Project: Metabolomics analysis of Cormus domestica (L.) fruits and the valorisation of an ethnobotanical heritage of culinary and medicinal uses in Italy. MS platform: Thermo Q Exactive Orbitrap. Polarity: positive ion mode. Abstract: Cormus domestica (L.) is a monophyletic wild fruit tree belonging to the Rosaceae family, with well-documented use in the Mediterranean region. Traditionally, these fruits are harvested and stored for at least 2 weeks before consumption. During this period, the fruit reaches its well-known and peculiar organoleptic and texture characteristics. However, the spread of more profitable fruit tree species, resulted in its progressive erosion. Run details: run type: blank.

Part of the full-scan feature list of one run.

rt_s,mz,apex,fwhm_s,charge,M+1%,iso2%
24,228.9075,1.4e6,2,-,-,-
24,179.9024,1.4e6,2,-,-,-
24,142.9491,1.4e6,4,-,-,-
24,128.0190,1.3e6,3,-,-,-
24,142.0346,1.3e6,2,-,-,-
24,191.0223,1.3e6,2,-,-,-
24,147.0135,1.3e6,2,-,-,-
24,106.9629,1.3e6,2,-,-,-
24,132.9979,1.1e6,2,-,-,-
24,132.9024,9.8e5,2,-,-,-
24,176.9703,9.6e5,2,-,-,-
24,176.9741,9.5e5,2,-,-,-
24,232.9277,8.9e5,1,-,-,-
24,123.0136,8.5e5,2,-,-,-
24,195.0173,8.3e5,2,-,-,-
24,165.0241,7.7e5,2,-,-,-
24,151.0448,7.7e5,2,-,-,-
24,88.9909,7.1e5,2,-,-,-
24,134.0352,7.0e5,2,-,-,-
24,169.9599,6.8e5,4,-,-,-
24,174.9914,5.6e5,2,-,-,-
24,223.9284,5.1e5,2,-,-,-
24,199.9131,5.1e5,1,-,-,-
24,246.9433,4.6e5,1,-,-,-
24,178.9012,4.4e5,1,-,-,-
24,256.9079,4.0e5,2,-,-,-
24,341.1994,3.8e5,1,-,-,-
24,110.0085,3.5e5,2,-,-,-
24,141.1271,3.0e5,188,-,-,-
24,161.0291,2.8e5,1,-,-,-
25,141.0135,1.9e6,2,-,-,-
25,113.0187,1.4e6,2,-,-,-
25,86.9925,1.2e6,3,-,-,-
25,154.9071,7.5e5,2,-,-,-
25,88.9523,5.7e5,2,-,-,-
25,242.9288,4.3e5,2,-,-,-
25,193.0016,4.3e5,2,-,-,-
25,270.9237,3.2e5,1,-,-,-
25,167.9631,1.2e6,8,-,-,-
25,123.0030,5.1e5,2,-,-,-
26,211.0025,5.2e5,2,-,-,-
26,304.2608,1.9e6,2,-,-,-
26,115.0364,1.8e6,4,-,-,-
26,157.0832,1.1e6,3,-,-,-
26,217.1043,8.6e5,4,-,-,-
26,214.9738,6.5e5,2,-,-,-
26,180.1354,6.2e5,2,-,-,-
26,220.9341,5.6e5,2,-,-,-
26,171.0621,5.0e5,3,-,-,-
26,185.0417,4.4e5,6,-,-,-
26,181.0827,4.4e5,2,-,-,-
26,164.9972,4.1e5,2,-,-,-
26,225.0181,3.9e5,2,-,-,-
26,130.0553,3.8e5,3,-,-,-
26,156.0418,1.2e6,2,-,-,-
26,236.0711,8.1e5,4,-,-,-
26,145.0259,6.8e5,2,-,-,-
26,80.9477,6.3e5,2,-,-,-
26,301.1406,5.0e5,3,-,-,-
26,142.9384,3.9e5,2,-,-,-
26,413.2657,3.5e5,4,-,-,-
26,164.9202,3.1e5,1,-,-,-
27,112.0503,4.0e5,7,-,-,-
27,215.1251,4.0e5,2,-,-,-
27,164.1279,1.1e6,2,-,-,-
27,104.1068,1.0e6,2,-,-,-
27,203.0522,6.7e5,3,-,-,-
28,106.0861,1.1e6,3,-,-,-
28,150.1122,4.3e5,3,-,-,-
28,227.9379,3.8e5,3,-,-,-
28,170.9967,3.6e5,6,-,-,-
28,170.9728,3.4e5,155,-,-,-
28,198.9846,3.0e5,45,-,-,-
28,140.9397,3.1e5,3,-,-,-
29,127.0724,2.3e6,1,-,-,-
29,153.0544,1.2e6,5,-,-,-
29,154.9815,6.8e5,143,-,-,-
29,192.9793,2.9e5,21,-,-,-
29,136.0616,1.8e6,2,-,-,-
29,152.0564,1.0e6,1,-,-,-
29,154.0440,9.0e5,2,-,-,-
29,144.1016,7.5e5,2,-,-,-
29,224.1277,6.4e5,2,-,-,-
29,365.1049,3.7e5,1,-,-,-
29,134.0810,3.5e5,157,-,-,-
30,88.1119,1.4e6,2,-,-,-
30,222.1120,9.5e5,3,-,-,-
30,139.0499,8.9e5,2,-,-,-
30,108.0806,6.7e5,2,-,-,-
30,136.0755,5.4e5,130,-,-,-
30,86.0962,4.9e5,2,-,-,-
30,166.0860,4.6e5,3,-,-,-
30,133.0605,3.9e5,3,-,-,-
30,130.1224,3.3e5,6,-,-,-
30,160.1329,3.1e5,3,-,-,-
30,179.1174,3.0e5,1,-,-,-
30,136.1118,1.8e6,3,-,-,-
30,113.0595,1.7e6,259,-,-,-
30,210.1121,8.6e5,2,-,-,-
30,210.1485,8.3e5,2,-,-,-
30,118.1224,7.6e5,2,-,-,-
30,131.0701,7.4e5,266,-,-,-
30,166.1223,6.3e5,3,-,-,-
30,138.0911,6.3e5,2,-,-,-
30,128.0704,6.0e5,215,-,-,-
30,196.1328,5.8e5,2,-,-,-
30,152.1067,5.5e5,3,-,-,-
30,240.1801,4.3e5,6,-,-,-
30,180.1016,4.3e5,3,-,-,-
30,168.1016,3.7e5,3,-,-,-
30,184.1329,3.5e5,3,-,-,-
30,154.0859,3.4e5,4,-,-,-
30,146.1172,3.2e5,2,-,-,-
30,231.0836,3.2e5,2,-,-,-
30,243.1952,2.9e5,149,-,-,-
30,167.1176,2.8e5,11,-,-,-
30,139.0387,1.2e6,5,-,-,-
30,89.0595,1.2e6,8,-,-,-
30,161.9810,9.3e5,356,-,-,-
30,138.0547,9.1e5,207,-,-,-
30,146.1536,5.4e5,3,-,-,-
30,279.2315,2.8e5,66,-,-,-
30,191.0224,5.4e5,3,-,-,-
30,156.1380,5.0e5,3,-,-,-
30,167.0704,4.0e5,149,-,-,-
30,200.1641,3.7e5,5,-,-,-
30,134.0352,3.3e5,7,-,-,-
30,186.1485,3.1e5,6,-,-,-
30,257.2108,3.0e5,65,-,-,-
30,251.2001,2.9e5,14,-,-,-
30,341.3046,2.8e5,4,-,-,-
31,208.1328,7.8e5,4,-,-,-
31,214.9877,4.3e5,11,-,-,-
31,119.9866,3.0e5,6,-,-,-
31,189.0045,2.8e5,27,-,-,-
31,127.9791,1.4e6,8,-,-,-
31,152.1278,8.6e5,4,-,-,-
31,136.9893,2.1e6,6,-,-,-
31,145.9896,8.0e5,10,-,-,-
31,163.0601,7.5e5,279,-,-,-
31,175.0253,7.3e5,10,-,-,-
31,151.0049,6.6e5,4,-,-,-
31,142.0347,5.4e5,8,-,-,-
31,154.9553,4.8e5,7,-,-,-
31,100.1119,3.6e5,6,-,-,-
31,135.0318,3.5e5,7,-,-,-
31,135.1013,3.2e5,5,-,-,-
32,158.0122,6.5e5,5,-,-,-
32,175.9882,4.1e5,9,-,-,-
32,185.0125,4.0e5,133,-,-,-
32,174.0319,3.9e5,8,-,-,-
32,132.9827,2.8e5,7,-,-,-
32,176.9741,8.5e5,7,-,-,-
32,126.9812,7.2e5,5,-,-,-
32,151.0449,3.7e5,7,-,-,-
33,184.9886,3.4e5,12,-,-,-
34,158.0167,5.9e5,174,-,-,-
34,200.2006,2.9e5,159,-,-,-
34,157.0176,6.5e5,164,-,-,-
35,182.0287,2.0e6,11,-,-,-
35,144.9819,1.0e6,12,-,-,-
35,186.9807,7.7e5,39,-,-,-
35,168.0131,3.4e5,12,-,-,-
35,170.9814,3.0e5,13,-,-,-
35,140.9955,2.8e5,11,-,-,-
37,161.0096,4.0e5,192,-,-,-
37,181.1584,3.6e5,211,-,-,-
38,132.0653,2.8e5,48,-,-,-
38,148.9756,1.6e6,12,-,-,-
39,136.9530,1.1e6,119,-,-,-
39,136.0616,3.1e5,216,-,-,-
40,186.0116,3.4e5,164,-,-,-
41,177.9920,2.2e6,6,-,-,-
41,188.0076,2.8e5,24,-,-,-
42,139.0387,1.3e6,41,-,-,-
42,300.2976,3.4e5,121,-,-,-
42,153.0544,1.3e6,17,-,-,-
42,201.0234,1.0e6,6,-,-,-
42,168.9972,4.9e5,6,-,-,-
43,163.0179,7.4e5,6,-,-,-
43,75.0439,8.2e5,7,-,-,-
43,186.9924,7.0e5,5,-,-,-
43,155.9740,3.7e5,5,-,-,-
43,146.9737,2.8e5,6,-,-,-
44,154.0441,4.3e5,167,-,-,-
45,152.0471,1.2e6,217,-,-,-
45,200.9721,7.3e5,118,-,-,-
45,259.1471,3.1e5,81,-,-,-
45,155.0337,2.8e5,5,-,-,-
45,327.2890,3.1e5,85,-,-,-
49,140.9398,2.8e5,112,-,-,-
51,222.0977,3.0e5,126,-,-,-
52,114.9713,3.8e5,109,-,-,-
52,168.0132,3.5e5,112,-,-,-
52,170.9814,3.3e5,21,-,-,-
53,153.0544,1.4e6,16,-,-,-
53,163.0499,3.6e5,252,-,-,-
53,286.2818,3.3e5,116,-,-,-
54,327.3365,3.8e5,35,-,-,-
55,148.9756,1.4e6,9,-,-,-
57,140.9955,3.2e5,145,-,-,-
59,319.0784,2.8e5,30,-,-,-
62,148.9756,1.5e6,10,-,-,-
64,153.0544,1.3e6,3,-,-,-
64,167.0552,2.8e5,111,-,-,-
64,123.0551,1.7e6,410,-,-,-
64,240.2318,2.9e5,186,-,-,-
65,436.3416,4.3e5,182,-,-,-
68,153.0544,1.3e6,18,-,-,-
73,130.9649,8.8e5,5,-,-,-
74,144.9972,1.9e6,133,-,-,-
80,130.9649,9.4e5,7,-,-,-
80,147.9654,2.9e5,127,-,-,-
81,135.9452,3.4e5,114,-,-,-
81,211.1689,2.8e5,201,-,-,-
82,167.9713,1.6e6,124,-,-,-
82,148.9756,1.6e6,21,-,-,-
83,196.1541,5.3e5,89,-,-,-
83,153.0544,1.3e6,2,-,-,-
86,195.9662,4.4e5,114,-,-,-
87,153.0544,1.4e6,3,-,-,-
88,148.9756,1.6e6,113,-,-,-
89,227.9379,3.5e5,129,-,-,-
89,153.0544,1.1e6,2,-,-,-
89,86.9925,3.0e5,124,-,-,-
90,130.9816,4.9e5,115,-,-,-
92,103.9553,2.8e5,185,-,-,-
93,263.2365,2.9e5,115,-,-,-
94,130.9649,9.3e5,21,-,-,-
95,153.0544,1.3e6,5,-,-,-
95,163.1114,3.2e5,200,-,-,-
100,153.0544,1.3e6,8,-,-,-
102,139.0387,1.4e6,81,-,-,-
102,281.2665,3.0e5,48,-,-,-
102,163.0387,2.8e5,50,-,-,-
102,355.2837,2.8e5,22,-,-,-
106,153.0544,1.2e6,5,-,-,-
109,105.0031,8.7e5,129,-,-,-
113,130.9649,1.0e6,10,-,-,-
114,153.0544,1.3e6,16,-,-,-
114,150.1123,3.0e5,185,-,-,-
116,130.9649,9.9e5,3,-,-,-
122,130.9649,9.8e5,12,-,-,-
125,327.2890,2.9e5,36,-,-,-
127,99.0803,1.4e6,285,-,-,-
127,128.9505,4.3e5,37,-,-,-
128,153.0544,1.2e6,5,-,-,-
129,198.9846,2.8e5,133,-,-,-
130,153.0544,1.2e6,6,-,-,-
130,130.9649,9.6e5,8,-,-,-
135,153.0544,1.3e6,4,-,-,-
138,153.0544,1.1e6,1,-,-,-
139,153.0544,1.1e6,1,-,-,-
143,153.0544,1.3e6,4,-,-,-
145,153.0544,1.2e6,5,-,-,-
147,130.9649,9.7e5,18,-,-,-
150,153.0544,1.1e6,1,-,-,-
154,124.0967,7.1e5,187,-,-,-
155,139.0387,1.2e6,5,-,-,-
155,153.0544,1.1e6,5,-,-,-
155,355.2838,2.7e5,40,-,-,-
156,136.0754,4.7e5,2,-,-,-
158,153.0544,1.1e6,130,-,-,-
158,136.0754,4.7e5,2,-,-,-
159,194.1174,1.7e6,194,-,-,-
159,178.1223,1.0e6,93,-,-,-
159,152.1279,4.4e5,171,-,-,-
160,136.0753,4.1e5,3,-,-,-
160,86.0962,2.9e5,137,-,-,-
160,130.9650,9.3e5,110,-,-,-
161,281.2665,2.8e5,26,-,-,-
163,136.0754,4.8e5,3,-,-,-
165,136.0753,4.7e5,2,-,-,-
166,123.0996,5.5e5,40,-,-,-
167,136.0754,4.7e5,6,-,-,-
171,139.0387,1.1e6,9,-,-,-
176,167.0703,3.3e5,3,-,-,-
177,139.0387,9.8e5,4,-,-,-
178,167.0700,2.9e5,1,-,-,-
178,100.1119,3.2e5,162,-,-,-
179,146.1537,4.4e5,46,-,-,-
179,172.9778,2.2e6,4,-,-,-
180,139.0387,9.3e5,4,-,-,-
186,139.0387,9.9e5,6,-,-,-
187,115.0752,1.6e6,409,-,-,-
191,257.2108,2.9e5,35,-,-,-
191,355.2838,2.9e5,97,-,-,-
192,139.0387,1.0e6,3,-,-,-
193,139.0386,8.8e5,1,-,-,-
193,136.1119,9.7e5,59,-,-,-
193,217.1042,7.9e5,42,-,-,-
193,240.1802,3.3e5,166,-,-,-
193,231.0836,2.9e5,30,-,-,-
196,139.0387,9.4e5,4,-,-,-
199,139.0387,9.3e5,4,-,-,-
205,139.0387,8.7e5,2,-,-,-
205,166.0861,2.9e5,126,-,-,-
207,139.0386,8.7e5,2,-,-,-
209,139.0387,8.9e5,2,-,-,-
211,139.0387,7.7e5,2,-,-,-
212,139.0387,8.3e5,4,-,-,-
213,261.1305,6.0e5,22,-,-,-
213,154.9554,3.5e5,190,-,-,-
214,319.2840,2.9e5,19,-,-,-
216,199.0573,3.4e5,30,-,-,-
216,139.0387,8.5e5,5,-,-,-
216,157.0495,2.9e5,30,-,-,-
217,275.1098,3.8e5,10,-,-,-
219,200.1642,2.8e5,90,-,-,-
223,174.1486,3.5e5,57,-,-,-
223,214.1798,7.2e5,14,-,-,-
223,240.2318,3.2e5,67,-,-,-
223,327.3364,3.0e5,4,-,-,-
224,281.2665,3.2e5,157,-,-,-
224,139.0387,8.7e5,5,-,-,-
230,153.0069,3.2e5,7,-,-,-
230,139.0387,8.0e5,3,-,-,-
231,155.0700,4.1e5,3,-,-,-
232,153.0068,2.8e5,4,-,-,-
233,139.0387,8.4e5,6,-,-,-
235,155.0699,3.8e5,5,-,-,-
235,225.0729,2.7e5,52,-,-,-
236,197.0778,3.3e5,69,-,-,-
237,155.0699,3.7e5,2,-,-,-
238,156.1017,7.2e5,3,-,-,-
238,174.1122,6.5e5,3,-,-,-
238,328.1598,5.7e5,8,-,-,-
238,196.0941,7.9e5,3,-,-,-
238,333.1151,6.9e5,8,-,-,-
238,319.1360,6.4e5,8,-,-,-
238,164.9769,3.4e5,392,-,-,-
238,169.0464,3.3e5,84,-,-,-
239,155.0697,4.2e5,2,-,-,-
241,156.0806,8.7e5,28,-,-,-
242,139.0387,8.3e5,7,-,-,-
242,305.1568,6.8e5,5,-,-,-
242,155.0700,4.8e5,3,-,-,-
242,319.0784,2.9e5,106,-,-,-
242,319.1361,7.4e5,5,-,-,-
242,300.2014,6.1e5,5,-,-,-
242,314.1806,4.8e5,5,-,-,-
243,328.1599,5.4e5,4,-,-,-
243,333.1152,7.2e5,5,-,-,-
244,283.1748,5.1e5,16,-,-,-
244,155.0699,5.0e5,2,-,-,-
244,167.0672,5.0e5,58,-,-,-
247,182.1146,5.9e5,2,-,-,-
247,160.1329,3.8e5,4,-,-,-
249,139.0387,8.7e5,6,-,-,-
253,139.0387,6.7e5,2,-,-,-
254,153.0908,9.8e5,216,-,-,-
254,191.0674,5.4e5,35,-,-,-
255,273.0941,5.7e5,6,-,-,-
255,169.0858,1.2e6,106,-,-,-
255,216.1592,5.1e5,35,-,-,-
256,149.1171,3.8e5,29,-,-,-
257,194.0073,4.5e5,245,-,-,-
258,139.0387,6.0e5,2,-,-,-
258,173.9846,2.2e6,25,-,-,-
258,211.0935,6.4e5,62,-,-,-
259,208.1693,2.8e5,11,-,-,-
260,344.2275,1.4e6,6,1,16,-
260,349.1829,1.1e6,6,-,-,-
260,139.0387,7.0e5,2,-,-,-
260,327.2010,3.9e5,6,-,-,-
260,363.1621,8.9e5,5,-,-,-
261,377.1414,1.4e6,6,-,-,-
261,372.1860,1.3e6,6,-,-,-
261,155.0701,5.8e5,18,-,-,-
261,153.0070,3.4e5,49,-,-,-
261,193.0830,1.1e6,31,-,-,-
262,171.0986,1.8e6,28,-,-,-
262,139.0387,6.2e5,2,-,-,-
263,111.0803,1.1e6,159,-,-,-
263,358.2068,8.1e5,6,-,-,-
263,120.0555,3.2e5,190,-,-,-
264,139.0387,6.3e5,2,-,-,-
266,256.1904,2.8e5,16,-,-,-
266,180.0733,2.7e5,53,-,-,-
266,165.0910,5.5e5,125,-,-,-
269,172.1693,6.0e5,40,-,-,-
270,173.9846,2.2e6,11,-,-,-
270,202.1435,6.0e5,20,-,-,-
270,128.1068,4.6e5,17,-,-,-
270,183.1015,1.2e6,121,-,-,-
270,139.0387,7.1e5,3,-,-,-
270,155.0701,5.0e5,20,-,-,-
271,150.1275,6.1e5,26,-,-,-
271,171.0624,2.8e5,139,-,-,-
272,205.0829,4.7e5,10,-,-,-
272,232.1904,5.4e5,19,-,-,-
273,130.9650,7.5e5,12,-,-,-
273,108.0887,3.0e5,21,-,-,-
273,139.0386,6.4e5,2,-,-,-
273,228.1591,4.3e5,24,-,-,-
274,139.0387,6.7e5,4,-,-,-
275,168.0078,3.3e5,279,-,-,-
275,121.1010,8.3e5,24,-,-,-
275,317.1205,5.8e5,6,-,-,-
275,238.2009,5.6e5,21,-,-,-
